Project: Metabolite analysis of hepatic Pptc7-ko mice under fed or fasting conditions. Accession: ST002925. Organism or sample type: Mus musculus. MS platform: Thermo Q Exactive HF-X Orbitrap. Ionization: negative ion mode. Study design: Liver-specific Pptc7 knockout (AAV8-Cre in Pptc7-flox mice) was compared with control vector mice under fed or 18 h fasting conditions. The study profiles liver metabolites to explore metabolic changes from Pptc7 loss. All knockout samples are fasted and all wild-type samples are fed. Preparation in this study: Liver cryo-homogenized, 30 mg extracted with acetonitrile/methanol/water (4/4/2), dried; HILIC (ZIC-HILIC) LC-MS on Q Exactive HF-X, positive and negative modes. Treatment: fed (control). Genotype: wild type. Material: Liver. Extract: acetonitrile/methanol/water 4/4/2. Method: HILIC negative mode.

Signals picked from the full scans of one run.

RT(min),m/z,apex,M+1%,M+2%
10.79,232.939,2.1e6,12,-
10.79,96.975,2.0e6,-,-
10.79,134.893,1.9e6,-,-
10.79,116.024,1.3e6,-,-
10.79,91.029,1.2e6,-,-
10.79,217.991,6.5e5,-,-
10.80,355.088,3.5e6,14,-
10.80,292.891,3.1e6,-,-
10.80,233.924,2.1e6,11,-
10.80,208.934,2.0e6,-,-
10.80,292.946,1.9e6,16,-
10.80,132.638,1.2e6,-,-
10.80,133.389,1.2e6,31,-
10.80,123.901,1.1e6,-,-
10.80,262.093,1.1e6,-,-
10.80,618.085,1.0e6,-,-
10.80,313.931,8.8e5,-,-
10.80,293.891,7.3e5,-,-
10.80,210.931,7.2e5,-,-
10.80,116.933,6.0e5,-,-
10.80,231.098,3.3e6,-,-
10.80,310.902,3.1e6,15,15
10.80,235.953,2.7e6,-,-
10.80,336.898,1.7e6,26,-
10.80,373.039,1.4e6,17,-
10.80,146.965,1.3e6,-,-
10.80,370.868,1.3e6,38,-
10.80,234.921,1.3e6,-,-
10.80,136.890,7.0e5,-,-
10.80,333.059,6.6e5,-,-
10.81,101.023,4.0e6,-,-
10.81,133.114,3.1e6,-,-
10.81,317.135,2.5e6,14,-
10.81,314.965,1.9e6,12,-
10.81,161.056,1.7e6,-,-
10.81,313.969,6.2e5,-,-
10.82,144.077,2.1e6,-,-
10.82,146.161,1.1e6,-,-
10.82,133.391,7.3e5,-,-
10.83,330.014,9.9e5,-,-
10.83,146.478,7.9e5,-,-
10.83,145.613,7.6e5,-,-
10.84,207.955,2.8e6,-,-
10.84,156.027,1.6e6,-,-
10.84,323.028,1.2e6,-,-
10.84,603.004,8.7e5,-,-
10.84,564.801,8.4e5,-,-
10.84,584.021,8.1e5,-,-
10.84,397.988,7.7e5,-,-
10.84,113.035,7.2e5,-,-
10.84,247.990,6.8e5,-,-
10.84,522.042,5.9e5,-,-
10.84,111.019,5.8e5,-,-
10.85,643.025,3.3e6,22,-
10.85,170.012,2.2e6,-,-
10.85,422.087,1.7e6,-,-
10.85,721.003,1.4e6,29,-
10.85,278.088,7.7e5,-,-
10.85,565.910,7.4e5,-,-
10.85,306.119,6.7e5,-,-
10.87,147.042,2.9e6,11,-
10.87,221.066,1.3e6,-,-
10.87,320.011,1.2e6,-,-
10.87,279.072,1.0e6,-,-
10.87,462.032,9.3e5,-,-
10.87,564.174,8.2e5,-,-
10.87,217.082,6.2e5,-,-
10.87,574.059,5.9e5,-,-
10.88,268.049,5.2e6,8,-
10.88,168.027,4.6e6,7,-
10.88,315.081,3.3e6,8,-
10.88,71.013,2.6e6,-,-
10.88,228.048,2.3e6,-,-
10.88,247.093,1.8e6,-,-
10.88,613.140,1.4e6,26,-
10.88,809.156,1.4e6,-,-
10.88,485.101,1.2e6,-,-
10.88,242.047,1.1e6,-,-
10.88,245.971,1.1e6,-,-
10.88,177.040,1.0e6,-,-
10.88,146.571,7.4e5,-,-
10.88,301.065,6.7e5,-,-
10.88,241.012,5.5e5,-,-
10.89,254.991,2.8e6,-,-
10.89,183.970,8.9e5,-,-
10.89,99.008,5.4e5,-,-
10.90,114.019,1.2e6,-,-
10.90,91.029,1.1e6,-,-
10.90,406.092,8.5e5,-,-
10.90,408.011,7.6e5,-,-
10.90,265.056,7.4e5,-,-
10.90,563.123,6.0e5,-,-
10.91,460.076,5.2e6,14,-
10.91,71.013,3.0e6,-,-
10.91,662.603,1.8e6,-,-
10.91,85.028,1.1e6,-,-
10.91,229.534,1.0e6,-,-
10.91,131.034,9.4e5,-,-
10.91,562.036,8.8e5,-,-
10.91,78.958,7.0e5,-,-
10.92,135.029,2.8e6,-,-
10.92,133.114,9.5e5,-,-
10.92,96.969,6.1e5,-,-
10.93,254.981,4.6e6,9,-
10.93,195.050,3.8e6,9,-
10.93,380.102,1.2e6,-,-
10.93,274.104,9.6e5,-,-
10.93,187.072,5.8e5,-,-
10.94,165.040,1.6e6,-,-
10.94,349.044,1.5e6,-,-
10.94,171.006,7.6e5,-,-
10.94,88.987,7.3e5,-,-
10.94,479.093,5.5e5,-,-
10.95,135.029,2.7e6,-,-
10.95,350.091,1.9e6,-,-
10.95,78.958,1.9e6,-,-
10.95,209.030,1.4e6,-,-
10.96,428.058,4.6e6,12,-
10.96,258.038,3.2e6,10,-
10.96,134.046,2.2e6,-,-
10.96,357.104,1.1e6,-,-
10.96,715.101,1.1e6,-,-
10.96,368.037,9.8e5,-,-
10.96,450.029,7.0e5,-,-
10.96,480.077,6.8e5,-,-
10.96,523.958,6.8e5,-,-
10.97,236.988,4.3e6,-,-
10.97,554.136,4.0e6,20,-
10.97,445.981,4.0e6,17,-
10.97,698.161,2.7e6,27,-
10.97,520.021,2.2e6,21,-
10.97,753.086,1.8e6,27,-
10.97,345.639,1.7e6,-,-
10.97,267.054,1.4e6,-,-
10.97,235.991,1.2e6,-,-
10.97,653.140,1.2e6,24,-
10.97,341.091,1.0e6,-,-
10.97,528.007,8.3e5,-,-
10.97,346.480,8.2e5,-,-
10.97,346.466,8.2e5,-,-
10.97,248.973,5.6e5,-,-
10.97,402.994,5.4e5,-,-
10.98,175.035,3.9e6,-,-
10.98,621.038,1.7e6,-,-
10.98,287.136,1.2e6,-,-
10.98,336.075,8.9e5,-,-
10.98,310.015,8.6e5,-,-
10.99,120.970,3.3e6,-,-
10.99,71.013,2.4e6,-,-
10.99,419.013,1.7e6,29,-
10.99,343.021,1.5e6,27,-
10.99,133.111,1.4e6,-,-
10.99,579.987,1.4e6,31,17
10.99,597.998,1.1e6,30,-
10.99,96.959,9.0e5,-,-
10.99,687.051,8.2e5,-,-
10.99,342.557,6.2e5,-,-
11.00,91.029,1.1e6,-,-
11.00,321.130,8.2e5,-,-
11.00,458.002,8.0e5,-,-
11.00,675.975,6.8e5,-,-
11.01,313.931,4.8e6,-,-
11.01,210.931,2.6e6,-,-
11.01,286.912,1.5e6,-,-
11.01,173.056,1.4e6,-,-
11.01,236.953,1.2e6,-,-
11.01,237.950,1.0e6,-,-
11.01,314.930,9.1e5,-,-
11.01,209.934,6.4e5,-,-
11.01,384.957,5.9e5,-,-
11.01,315.927,5.6e5,-,-
11.02,101.023,3.3e6,-,-
11.02,134.894,1.6e6,-,-
11.02,430.835,1.5e6,35,19
11.02,146.965,1.5e6,-,-
11.02,313.115,1.2e6,13,-
11.02,396.865,8.9e5,33,-
11.02,328.058,8.1e5,-,-
11.02,353.107,8.0e5,-,-
11.02,474.842,7.6e5,-,-
11.02,288.909,6.6e5,-,-
11.02,256.919,6.5e5,-,-
11.02,412.825,6.5e5,-,-
11.02,414.875,6.4e5,-,-
11.02,508.812,6.1e5,-,-
11.02,373.100,5.9e5,-,-
11.02,352.857,5.8e5,-,-
11.03,273.883,9.9e5,-,-
11.04,272.883,4.8e6,-,-
11.04,135.029,2.6e6,-,-
11.04,192.911,1.7e6,-,-
11.04,297.065,1.7e6,-,-
11.04,314.965,1.3e6,-,-
11.04,343.091,1.0e6,-,-
11.04,264.109,9.0e5,-,-
11.04,117.928,6.9e5,-,-
11.04,322.060,6.8e5,-,-
11.04,136.891,6.6e5,-,-
11.04,449.065,6.5e5,-,-
11.05,348.902,4.5e6,16,-
